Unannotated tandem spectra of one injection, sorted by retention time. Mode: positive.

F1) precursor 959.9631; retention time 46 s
256.8547 15
264.8689 14
303.9009 12
318.7996 19
482.7785 9
844.6008 10
855.6431 12
863.7760 21
881.4902 8
945.9538 24
955.3152 39
957.7557 20
957.9958 9
959.9734 100

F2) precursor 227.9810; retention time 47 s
113.8790 29
128.9525 38
141.9617 36
143.9449 45
166.0836 57
183.1445 12
185.9154 22
186.9604 77
204.9618 100

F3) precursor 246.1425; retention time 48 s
87.0503 23
97.0630 22
110.0210 35
130.1173 27
132.1004 100
145.0613 26
167.0870 19
183.1183 24
187.1082 42
188.1007 17
200.1394 21
212.0835 33
229.1112 59
246.1399 50

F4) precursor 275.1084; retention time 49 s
127.1184 100
129.0702 91
157.1296 30
180.1176 14
193.9209 81
202.1063 97
240.1410 75

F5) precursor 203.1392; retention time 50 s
86.0971 18
121.1010 12
132.1020 43
142.9781 19
157.1361 14
159.1228 14
162.9877 18
203.1360 100

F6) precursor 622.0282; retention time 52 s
255.0916 5
287.9478 6
309.9581 5
311.9435 5
331.9500 5
336.9488 4
351.9634 4
393.9707 10
402.0139 4
419.1423 5
475.9914 10
478.8251 4
540.0066 17
622.0279 100

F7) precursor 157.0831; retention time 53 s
106.9963 12
116.9740 14
157.0813 100

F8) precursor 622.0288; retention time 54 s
162.9587 4
212.9107 4
229.9292 4
269.9623 4
270.0027 4
349.9585 4
351.9593 4
413.9732 8
443.1612 5
457.0970 4
476.0031 6
480.9958 4
540.0060 10
622.0261 100

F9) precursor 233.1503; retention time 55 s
98.0575 23
113.9639 21
114.9575 14
132.1048 13
155.1150 26
165.1709 10
172.0955 20
188.1489 26
198.1088 23
210.9727 17
215.1370 17
233.1490 100

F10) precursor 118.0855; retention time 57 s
118.0857 100
118.1188 17

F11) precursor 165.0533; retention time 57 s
120.0767 18
147.0616 14
148.0761 10
165.0529 100

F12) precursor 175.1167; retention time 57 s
116.0708 8
147.0712 22
157.1043 22
157.9950 6
175.1161 100

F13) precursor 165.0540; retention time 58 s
135.0432 15
165.0557 100

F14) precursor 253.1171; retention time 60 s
119.0817 21
120.0840 18
161.0660 19
166.0832 42
197.2275 28
207.1388 27
209.1009 19
216.0376 17
217.8201 5
235.1076 44
237.2188 22
253.1165 100

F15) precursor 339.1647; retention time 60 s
129.1087 30
165.0609 7
175.1159 100
178.1036 39
230.1222 14
252.8788 22
298.0659 15
313.2178 18
322.0379 26
339.1662 61

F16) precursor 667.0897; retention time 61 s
206.0623 9
227.9245 10
299.0269 8
309.9385 8
367.1155 10
427.8679 8
478.9815 10
482.9414 10
489.1811 12
501.9329 8
540.0141 17
622.0276 100
623.0345 21
623.9846 8

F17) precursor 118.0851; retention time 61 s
118.0858 100
118.1199 12

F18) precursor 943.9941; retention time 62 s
206.1321 20
229.1281 17
314.1206 20
415.0664 16
481.9485 13
637.9781 17
766.8926 7
769.6403 18
775.2501 11
839.7662 5
843.8491 12
868.3495 10
926.1904 10
943.9936 100

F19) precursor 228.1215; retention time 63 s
86.0967 97
115.0832 71
119.9737 43
163.9409 56
164.0882 46
165.9577 100
187.9216 56
191.1809 72
212.1316 72
216.8789 32

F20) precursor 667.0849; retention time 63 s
227.9284 11
274.9309 11
289.0020 11
290.9329 10
312.8469 12
393.9720 15
411.9903 10
495.1289 11
540.0214 8
546.9590 11
622.0302 100
622.1414 17
623.0275 33
624.0132 14

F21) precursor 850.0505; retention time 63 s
164.9189 20
170.1189 19
186.0763 15
259.1737 15
280.0403 18
282.8223 14
390.9989 14
571.8187 13
660.7441 17
693.9928 13
807.9962 100
808.0673 14
809.0008 17
850.0444 25

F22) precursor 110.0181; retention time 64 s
99.0115 100
99.9499 52

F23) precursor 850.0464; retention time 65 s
216.9229 11
332.9727 7
342.9138 13
359.9451 8
403.0700 8
414.7621 13
510.0253 7
606.6019 10
612.8411 13
675.9802 9
771.1366 14
807.9998 100
809.0020 14
809.0496 10

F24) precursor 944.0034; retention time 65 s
227.0735 74
228.1135 66
278.8669 54
406.9082 43
534.2593 64
612.4642 48
625.2333 42
638.8577 47
668.1035 39
677.0645 41
702.6870 56
753.8953 100
773.8378 59
852.5660 57

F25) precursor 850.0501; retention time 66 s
175.9854 10
228.1166 28
297.8873 10
350.9642 9
386.0052 11
483.0430 15
545.9456 9
655.8878 11
675.9628 17
676.0173 9
776.7366 9
807.9279 9
807.9963 100
808.9895 15

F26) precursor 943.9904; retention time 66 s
228.1173 82
229.1252 69
339.1642 62
407.1520 75
430.9796 70
464.9891 93
532.0839 41
559.1238 34
578.0970 35
619.8104 28
622.0126 91
639.6081 100
780.0237 58
800.1028 33

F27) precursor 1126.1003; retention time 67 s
143.0687 5
146.0491 5
188.0700 68
205.0962 100
206.0975 12
207.0998 4
227.0759 5
483.9669 5
649.5618 5
735.0419 4
790.3648 5
922.0056 33
1004.9615 4

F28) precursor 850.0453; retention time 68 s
150.0091 21
175.9776 15
227.0785 26
228.0839 14
451.9623 22
460.9981 14
563.9897 27
583.9744 18
807.9943 100
808.0953 18
808.9945 42
812.5818 14
848.4290 14
850.0511 52

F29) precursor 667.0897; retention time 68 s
167.9345 9
219.0782 11
243.9433 13
289.9408 12
373.9548 8
391.9833 9
423.1019 8
455.9993 14
457.9727 11
478.9723 10
558.0222 11
595.9041 8
622.0266 100
623.0281 15

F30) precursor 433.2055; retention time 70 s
159.0940 18
174.9688 16
187.0751 13
188.0688 100
202.0426 15
205.0961 99
206.0995 51
213.1514 13
227.0739 28
228.1185 74
230.1272 20
268.1152 16
270.1726 12
375.0098 14

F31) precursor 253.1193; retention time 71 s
89.0586 20
120.0781 34
166.0852 100
167.0901 26
207.1410 34
210.0567 29
217.1284 25
229.0037 21
235.1050 55
241.7995 11
249.0951 34
253.1175 96

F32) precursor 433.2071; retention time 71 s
159.0965 28
188.0697 74
189.0331 27
204.0804 24
205.0105 8
205.0878 64
206.0956 5
227.0715 22
228.1187 100
229.1203 33
229.1533 20
376.1516 15

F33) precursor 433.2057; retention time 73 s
118.0637 13
146.0556 17
152.1095 20
160.0760 10
175.0958 16
188.0677 90
189.0659 28
205.0938 100
227.0798 43
228.1182 64
229.0801 18
249.1485 16
251.0984 25
296.0566 6

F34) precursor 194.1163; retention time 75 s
135.0443 22
146.9663 26
153.0462 23
163.0157 4
174.9577 25
194.1145 100

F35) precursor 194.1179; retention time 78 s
84.9975 6
194.1191 100

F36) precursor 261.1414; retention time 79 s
95.0587 26
130.0475 18
130.0831 19
189.1194 10
199.1357 4
219.9352 21
243.0979 20
244.1324 26
257.2494 29
259.2656 8
261.1402 100

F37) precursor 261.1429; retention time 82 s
86.0798 16
130.0513 13
132.0993 24
170.1114 12
189.1181 15
198.1060 18
206.1404 16
226.1507 3
238.0578 8
243.1431 14
243.1937 15
244.1140 27
245.0914 24
261.1390 100

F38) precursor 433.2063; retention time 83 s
188.0735 80
189.0751 21
189.1917 6
197.1201 16
205.0963 100
227.0775 29
228.1218 45
228.2136 17
231.1614 13
249.1491 10
275.1790 8
360.7723 7

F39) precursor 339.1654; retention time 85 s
158.0959 11
175.1172 100
176.1123 4
204.8530 5
209.1405 11
233.9980 5
244.0530 7
296.1685 9

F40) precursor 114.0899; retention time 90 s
113.0708 14
113.9593 15
114.0905 100
114.4846 2

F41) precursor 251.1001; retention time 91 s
115.9585 100
169.9816 66
197.0837 51
205.1666 30
206.1409 86
211.9215 61

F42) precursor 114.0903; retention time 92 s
113.0714 13
114.0533 13
114.0901 100

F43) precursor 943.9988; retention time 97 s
390.1712 12
406.0645 19
415.0073 9
487.0666 13
588.9962 12
622.6169 18
629.9673 13
659.1362 13
729.3089 9
739.0131 13
740.1179 10
860.0222 20
918.0234 15
943.9995 100

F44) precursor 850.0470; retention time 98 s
228.1182 22
238.9489 19
256.9719 16
269.0993 15
283.1626 25
364.0378 17
390.0674 16
653.8192 15
675.9870 17
808.0017 100
808.1503 17
809.0178 54
810.0118 17
850.0433 26

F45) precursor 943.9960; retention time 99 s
209.0208 15
228.1306 21
282.0267 16
394.1575 16
500.1971 16
570.6254 19
592.8749 11
715.7592 23
720.5878 13
826.0954 30
867.7656 14
899.2076 24
900.3783 11
943.9911 100

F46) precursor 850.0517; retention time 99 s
228.1176 72
230.9230 22
360.9338 20
431.1577 19
436.9673 22
510.9842 25
543.9631 36
659.0365 17
676.0013 51
687.6877 27
695.1243 24
807.9838 100
809.0164 32
809.1956 16

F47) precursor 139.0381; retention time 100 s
93.0367 39
95.0478 100
121.0254 34

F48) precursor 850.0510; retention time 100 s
236.9632 17
277.9179 16
284.3282 19
440.0734 21
502.0126 16
583.9744 25
646.9547 15
672.1155 17
675.9745 26
695.9810 18
807.9982 100
808.9979 18
810.0081 16
811.6080 17

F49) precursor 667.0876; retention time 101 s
274.9356 9
280.0142 8
311.9421 7
392.9978 8
415.9769 8
429.0062 9
456.9873 9
475.9964 9
477.9784 9
540.0033 21
547.9196 10
622.0273 100
623.0302 11
664.1686 9

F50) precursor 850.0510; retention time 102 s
138.9061 29
228.1136 49
235.9158 19
236.9627 24
245.9372 21
391.0168 19
461.8802 19
489.0843 19
675.9745 21
747.8206 22
808.0017 100
809.0047 51
810.9778 22
850.0498 54

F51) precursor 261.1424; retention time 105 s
84.0600 6
86.0968 14
87.0654 8
132.1023 31
144.0642 7
154.9618 7
169.0831 15
198.1166 7
199.1028 6
200.0993 7
220.1365 7
244.1131 13
245.0890 18
261.1392 100

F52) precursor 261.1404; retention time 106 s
87.0519 11
132.1013 19
142.0435 8
159.0960 10
169.8790 2
172.0582 10
198.1146 2
199.1122 12
201.2067 8
220.0862 6
238.9869 5
244.1168 15
261.1372 100

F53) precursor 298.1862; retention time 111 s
95.0855 32
121.0425 52
159.0891 30
161.0875 32
174.0196 19
177.1125 29
235.1166 69
239.2277 26
253.1262 100
257.2337 22
258.2467 51
262.0736 35
280.1593 26
298.1839 39

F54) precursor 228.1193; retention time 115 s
133.1035 100
208.1136 96
210.1842 22

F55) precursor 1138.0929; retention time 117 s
144.0793 7
145.0793 6
217.0962 100
218.0991 10
319.0168 5
321.9220 6
536.0989 6
780.6442 6
790.0078 5
805.9218 5
922.0147 38
923.0313 12
924.0012 6
986.6208 5

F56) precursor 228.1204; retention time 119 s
135.0751 4
177.9482 15
182.9502 12
228.1196 100

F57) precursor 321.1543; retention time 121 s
116.0899 15
169.0723 19
188.0713 13
210.1233 13
213.9697 15
249.0212 11
261.1328 20
268.0767 23
278.0112 13
281.0234 17
303.1347 87
303.2615 17
305.1509 17
319.1403 100

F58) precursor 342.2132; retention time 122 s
191.0378 22
201.1259 25
209.1000 18
217.1017 21
223.1580 18
253.0355 23
254.1387 27
281.9411 14
297.1112 16
297.1495 100
297.2044 18
298.1555 12
340.1016 22
342.2143 25

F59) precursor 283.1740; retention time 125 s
85.0675 17
89.0558 43
90.0547 17
120.0793 16
133.0852 72
155.1240 15
156.0702 18
172.0559 15
177.0909 12
195.1297 22
197.1597 15
221.1344 21
253.1723 14
283.1746 100

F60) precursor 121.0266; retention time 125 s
90.5179 13
121.0286 100

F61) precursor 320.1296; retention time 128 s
119.0829 23
132.1041 24
138.0844 22
146.0555 21
147.0807 26
159.0899 23
209.1558 27
239.0862 22
240.1348 19
252.1537 23
292.1750 30
300.0454 19
303.1371 47
320.1344 100

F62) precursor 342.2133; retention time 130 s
103.0348 6
116.0675 13
189.1165 6
206.1826 10
208.0993 7
240.2377 6
251.1593 9
252.1542 9
296.1851 8
297.1561 100
298.1435 7
324.2057 10
326.1751 8
342.2087 85

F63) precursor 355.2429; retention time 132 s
144.0657 13
144.0828 14
160.0957 23
163.0355 19
204.1217 24
206.1412 12
210.0847 11
235.0869 14
267.8146 15
292.1698 11
310.1874 100
317.0689 11
322.1111 11
326.2143 12

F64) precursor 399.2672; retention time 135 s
99.0489 16
132.0981 19
160.0987 16
186.1277 23
195.0850 17
204.1167 33
226.1254 22
248.1529 26
249.1514 18
253.0950 16
294.1976 17
354.2133 100
355.2205 43
387.9672 22

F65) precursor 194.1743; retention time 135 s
140.9111 100

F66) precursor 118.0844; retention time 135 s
96.9932 16
118.0844 100

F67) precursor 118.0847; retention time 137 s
91.0554 25
118.0848 100

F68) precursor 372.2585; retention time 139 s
90.0630 4
133.0845 8
134.0870 5
283.1736 6
309.1633 4
327.2026 97
328.2047 9
329.2238 5
354.2126 5
368.0694 5
372.2620 100

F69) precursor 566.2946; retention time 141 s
95.0490 97
105.0677 56
107.0529 64
123.0786 65
131.0815 56
175.1128 73
191.1089 75
209.1290 65
211.1278 64
219.1353 76
221.1174 77
265.1444 64
484.6899 55
566.2882 100

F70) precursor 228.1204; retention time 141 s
144.9954 42
156.0788 95
183.0888 100
186.9501 94
204.9734 79

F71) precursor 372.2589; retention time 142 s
110.0746 5
129.0945 7
283.1797 6
307.6803 5
309.1550 6
327.1523 6
327.2031 78
328.2029 9
351.1308 6
354.2104 36
355.1567 9
355.2170 16
356.1115 5
372.2599 100

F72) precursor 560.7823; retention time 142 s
79.0514 21
83.0477 22
95.0467 26
117.0693 28
151.1092 23
183.1195 21
199.1093 20
207.1178 25
239.1282 29
309.1865 25
385.2213 23
428.2434 24
480.2738 100
481.2961 31

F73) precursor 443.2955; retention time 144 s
160.0976 17
204.1207 54
205.1242 10
248.1447 17
264.1726 15
292.1702 16
292.2090 8
342.2427 9
380.2248 9
398.2358 100
399.2411 19
428.2518 22
435.9077 10
441.2258 10

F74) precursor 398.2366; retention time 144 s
116.0686 33
132.1007 20
160.0932 20
183.0952 18
195.0812 21
204.1272 44
213.1587 28
220.1541 27
248.1520 100
273.1389 21
293.2063 25
309.1559 22
339.1370 19
385.1581 20

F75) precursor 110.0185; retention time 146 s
89.5064 20
98.5108 100
100.5346 5

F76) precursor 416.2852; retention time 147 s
120.0764 2
133.0862 8
156.0744 2
228.1160 2
229.1004 2
239.0992 2
320.1722 2
327.0194 2
365.1544 2
371.2288 50
372.2285 6
398.2354 3
416.2826 100

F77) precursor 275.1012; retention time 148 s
130.0651 15
156.0773 24
159.0934 76
160.1259 9
166.0891 8
168.0822 30
184.0751 70
185.0797 11
185.1067 9
188.0672 16
202.0847 100
239.1653 9
258.0795 7
275.0976 50

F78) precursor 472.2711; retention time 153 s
145.0541 21
155.0632 16
196.0435 17
279.1730 15
319.1370 17
362.7486 19
394.2411 14
408.2178 17
428.2453 16
429.8828 19
455.2482 100
456.0575 16
456.2525 63
470.2516 14

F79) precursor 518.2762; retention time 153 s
127.0633 17
186.1219 16
234.0868 17
304.2055 22
325.1818 17
390.2149 17
424.2307 19
458.2137 20
465.2469 20
472.2766 58
475.7625 25
476.5312 27
516.7567 21
518.2791 100

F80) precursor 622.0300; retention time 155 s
141.0888 6
168.0020 7
223.9338 6
239.1279 7
261.0042 6
289.9458 8
393.9705 13
399.0920 6
475.9825 8
540.0153 14
540.9969 10
554.2493 7
602.6180 8
622.0291 100

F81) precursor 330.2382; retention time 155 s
132.0977 24
171.1490 33
171.1844 25
185.1643 24
199.1437 52
201.1170 35
213.1602 73
231.1498 16
232.1319 20
233.0838 22
269.1350 100
270.1355 17
320.6558 31
330.2403 17

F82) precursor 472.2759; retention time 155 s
210.0572 18
215.1425 18
218.1340 71
219.1372 27
241.0318 23
262.1616 27
306.1847 24
350.2188 64
351.2174 18
438.2643 20
455.2423 30
456.2746 100
457.2945 34
468.4510 28

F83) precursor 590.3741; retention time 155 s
211.0649 26
221.1367 28
226.1550 31
244.1319 27
251.1247 27
284.8839 35
397.2369 35
416.2571 43
565.8732 36
582.6549 36
585.0709 29
587.2914 40
588.7764 27
590.3783 100

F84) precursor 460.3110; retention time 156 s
133.0864 3
177.1118 4
415.2534 32
416.2483 5
417.2724 2
442.2602 3
457.2129 2
460.3098 100

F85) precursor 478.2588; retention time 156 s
118.1010 4
166.0811 4
226.1248 5
232.1355 5
233.0441 4
254.1479 5
299.1696 4
301.1550 4
304.1951 4
390.1968 4
413.1624 5
475.2931 8
476.2977 5
478.2591 100

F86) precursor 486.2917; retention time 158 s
160.0975 22
176.1272 10
204.1214 17
248.1479 40
250.1489 9
264.1790 11
292.1740 32
308.2117 10
336.1973 24
381.2350 9
442.2621 12
458.3047 10
470.2392 7
486.2919 100

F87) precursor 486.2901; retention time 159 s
159.0878 31
160.0974 51
189.1088 28
199.1787 38
201.1403 28
211.1169 30
244.1101 33
248.1517 29
292.1737 57
293.1732 31
304.0819 28
399.6690 31
469.7312 30
486.2924 100

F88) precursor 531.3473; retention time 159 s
120.0837 43
169.0763 34
202.0666 51
219.1302 35
229.1311 32
248.1424 47
278.1696 35
324.1871 32
360.7363 37
428.2317 34
486.2921 100
487.2979 48
497.1809 43
516.3063 41

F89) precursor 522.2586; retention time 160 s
120.0787 100
174.0902 66
223.0686 64
242.1091 54
243.1587 60
253.1059 65
281.9661 51
319.0521 60
320.1387 66
355.8868 69
364.1451 83
379.6920 63
393.2098 56
519.6945 52

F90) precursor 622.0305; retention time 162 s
86.1057 10
186.9633 7
195.0824 8
269.9300 7
274.9319 12
341.9936 9
351.2027 7
373.9615 12
477.9891 7
540.0072 17
558.0221 8
597.2927 7
604.4209 8
622.0253 100

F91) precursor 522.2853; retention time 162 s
123.0829 3
129.0415 4
161.0589 6
173.0748 4
205.0329 3
217.1029 5
218.1384 3
249.1645 3
253.1476 3
261.1212 5
437.3011 3
475.2018 3
519.2746 4
522.2884 100

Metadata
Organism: Homo sapiens
Mass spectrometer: maXis
Preparation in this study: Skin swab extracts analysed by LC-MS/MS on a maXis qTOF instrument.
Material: skin swab extract
Data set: skin swabs
Keywords: skin swabs, lesions
Repository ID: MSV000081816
